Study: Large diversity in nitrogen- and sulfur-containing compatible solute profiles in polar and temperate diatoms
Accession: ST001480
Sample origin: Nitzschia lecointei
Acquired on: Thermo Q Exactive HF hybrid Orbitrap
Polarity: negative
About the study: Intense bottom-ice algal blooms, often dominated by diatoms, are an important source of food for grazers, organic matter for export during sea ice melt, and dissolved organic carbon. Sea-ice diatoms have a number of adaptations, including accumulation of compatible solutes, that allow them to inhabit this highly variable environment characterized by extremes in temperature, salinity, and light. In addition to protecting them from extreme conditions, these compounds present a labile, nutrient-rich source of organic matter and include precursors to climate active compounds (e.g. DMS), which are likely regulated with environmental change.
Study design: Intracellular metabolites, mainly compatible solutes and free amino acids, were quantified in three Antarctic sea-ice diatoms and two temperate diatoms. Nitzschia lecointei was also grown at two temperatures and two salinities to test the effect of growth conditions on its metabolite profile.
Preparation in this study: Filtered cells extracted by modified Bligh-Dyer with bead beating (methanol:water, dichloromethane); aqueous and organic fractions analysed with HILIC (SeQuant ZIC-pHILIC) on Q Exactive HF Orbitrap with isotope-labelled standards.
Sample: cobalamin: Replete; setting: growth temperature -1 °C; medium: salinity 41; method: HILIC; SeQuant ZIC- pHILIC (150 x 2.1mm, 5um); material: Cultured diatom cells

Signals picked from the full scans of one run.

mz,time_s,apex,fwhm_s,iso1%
61.002,880,5.8e5,6,-
176.932,880,2.2e5,48,-
143.107,880,1.4e5,17,-
60.980,882,2.9e5,46,-
171.011,883,1.6e5,116,-
105.935,883,7.3e4,9,-
84.008,884,1.7e5,20,-
110.024,885,8.4e4,6,-
130.040,888,7.4e5,7,-
82.040,888,6.6e5,7,-
123.055,888,6.3e5,5,-
157.051,888,6.2e5,8,-
133.051,888,5.1e5,8,-
110.035,888,4.8e5,11,-
108.019,888,4.8e5,6,-
107.024,888,4.6e5,6,-
186.078,888,4.5e5,18,-
95.024,888,4.5e5,6,-
111.055,888,4.5e5,5,-
124.051,888,4.1e5,9,-
97.040,888,4.0e5,5,-
149.046,888,3.9e5,10,-
138.066,888,3.8e5,13,-
177.078,888,3.6e5,11,-
198.078,888,3.6e5,16,-
90.009,888,3.5e5,12,-
65.997,888,3.5e5,13,-
173.083,888,3.4e5,14,-
93.008,888,3.3e5,12,-
216.089,888,3.2e5,12,-
114.019,888,3.0e5,7,-
111.019,888,2.9e5,11,-
152.046,888,2.5e5,5,-
96.056,888,2.4e5,12,-
184.062,888,2.2e5,8,-
61.998,888,2.2e5,9,-
190.073,888,1.8e5,12,-
119.024,888,1.8e5,17,-
138.030,888,1.8e5,12,-
156.056,888,1.6e5,14,-
190.974,888,1.4e5,18,-
72.992,888,1.3e5,18,-
114.935,889,1.5e5,36,-
228.070,889,1.2e5,12,-
100.039,889,1.2e5,17,-
61.017,890,5.5e5,9,-
146.035,890,1.9e5,9,-
61.004,891,2.5e5,18,-
216.909,891,2.1e5,5,-
146.024,891,9.9e4,8,-
234.923,891,9.6e4,6,-
210.908,891,8.5e4,14,-
133.040,892,1.9e5,20,-
141.001,892,1.5e5,77,-
133.059,892,1.4e5,7,-
108.039,892,1.4e5,10,-
185.083,892,1.1e5,10,-
112.998,893,1.3e5,9,-
60.967,895,5.9e5,12,-
88.003,895,1.7e5,17,-
227.424,896,2.0e5,18,-
134.981,896,1.3e5,16,-
89.023,897,1.4e5,7,-
115.075,897,1.2e5,6,-
115.039,897,1.0e5,19,-
61.115,898,6.2e5,28,-
226.054,898,3.5e5,107,-
96.969,898,1.4e5,54,-
72.008,898,1.4e5,16,-
61.001,899,5.2e5,7,-
61.027,899,3.3e5,21,-
95.979,901,1.5e5,39,-
87.044,901,1.0e5,15,-
115.076,902,1.3e5,6,-
61.027,903,3.2e5,6,-
114.055,903,9.1e4,4,-
60.967,905,6.2e5,8,-
87.019,906,1.5e5,33,-
101.060,906,9.0e4,14,-
163.062,907,7.1e5,8,-
105.045,907,7.0e5,12,-
82.040,907,6.3e5,8,-
150.066,907,6.1e5,8,-
81.045,907,6.1e5,8,-
61.115,907,5.9e5,11,-
124.051,907,5.7e5,4,-
107.024,907,5.5e5,7,-
95.024,907,5.5e5,8,-
61.002,907,4.8e5,7,-
175.062,907,4.6e5,7,-
93.008,907,4.2e5,4,-
65.997,907,4.1e5,9,-
90.009,907,3.8e5,6,-
189.078,907,3.8e5,8,-
162.067,907,3.6e5,8,-
173.046,907,3.0e5,8,-
213.074,907,2.1e5,9,-
94.029,907,2.1e5,12,-
61.007,907,2.0e5,7,-
76.987,907,1.8e5,8,-
158.046,907,1.6e5,11,-
191.093,907,1.5e5,7,-
108.056,907,1.5e5,6,-
216.089,907,1.4e5,8,-
127.050,907,1.2e5,11,-
88.003,908,1.7e5,5,-
96.056,908,1.6e5,9,-
84.008,908,1.5e5,7,-
228.070,908,7.6e4,8,-
210.059,909,3.5e5,24,-
143.107,909,1.4e5,66,-
206.952,910,1.0e5,11,-
60.957,911,2.5e5,14,-
61.017,912,4.5e5,12,-
61.005,912,2.5e5,10,-
61.017,913,3.5e5,17,-
234.923,913,1.2e5,21,-
194.930,913,1.1e5,8,-
73.028,913,9.8e4,10,-
117.928,914,1.8e5,16,-
158.993,914,1.2e5,8,-
165.077,914,1.2e5,11,-
99.925,916,1.1e5,7,-
61.027,916,3.0e5,11,-
122.035,917,6.8e5,6,-
171.067,917,6.3e5,6,-
134.035,917,6.1e5,7,-
159.067,917,5.9e5,6,-
123.055,917,5.9e5,5,-
110.035,917,5.8e5,7,-
107.024,917,5.5e5,7,-
111.055,917,4.6e5,5,-
108.019,917,4.4e5,9,-
147.067,917,4.3e5,4,-
125.035,917,4.0e5,7,-
99.019,917,3.5e5,6,-
121.040,917,3.4e5,17,-
144.056,917,2.7e5,16,-
161.046,917,2.5e5,5,-
190.073,917,2.1e5,21,-
112.998,917,1.5e5,15,-
161.083,917,1.2e5,7,-
133.984,918,1.8e5,38,-
134.981,918,1.7e5,37,-
76.969,919,3.1e5,84,-
60.979,919,2.8e5,8,-
123.901,919,1.2e5,9,-
138.019,920,8.4e4,7,-
152.917,921,8.9e4,18,-
61.027,923,3.2e5,35,-
172.976,923,2.2e5,62,-
115.003,923,1.1e5,17,-
61.115,924,4.5e5,11,-
60.957,925,2.3e5,6,-
206.952,926,1.1e5,19,-
122.035,928,4.5e5,7,-
115.039,928,1.5e5,84,-
60.982,929,6.0e5,7,-
146.024,929,1.3e5,15,-
87.044,930,1.3e5,9,-
88.987,930,1.2e5,8,-
60.979,931,2.4e5,18,-
91.021,931,1.4e5,15,-
93.008,932,1.8e5,5,-
174.067,932,1.1e5,7,-
60.957,933,3.4e5,18,-
202.073,933,2.2e5,29,-
227.420,933,2.0e5,24,-
133.984,933,1.5e5,9,-
108.056,933,1.5e5,19,-
185.083,933,1.3e5,6,-
238.949,933,8.8e4,6,-
121.028,935,3.1e5,20,-
114.055,935,1.7e5,7,-
123.901,935,1.1e5,9,-
61.115,936,5.3e5,25,-
60.869,936,4.7e5,7,-
124.051,936,3.3e5,24,-
134.071,936,1.8e5,31,-
94.029,936,1.7e5,53,-
172.062,937,1.9e5,20,-
190.974,937,1.5e5,73,-
171.067,938,7.4e5,6,-
163.062,938,6.5e5,12,-
133.051,938,5.5e5,6,-
175.062,938,4.7e5,6,-
162.067,938,4.6e5,7,-
147.067,938,3.7e5,16,-
146.071,938,3.0e5,7,-
160.051,938,2.8e5,11,-
146.035,938,2.6e5,15,-
201.078,938,2.3e5,25,-
116.024,938,2.2e5,18,-
89.013,938,2.1e5,11,-
173.083,938,2.1e5,20,-
190.073,938,2.0e5,18,-
174.067,938,1.5e5,8,-
119.060,938,1.4e5,22,-
123.019,938,1.0e5,14,-
110.024,938,9.4e4,6,-
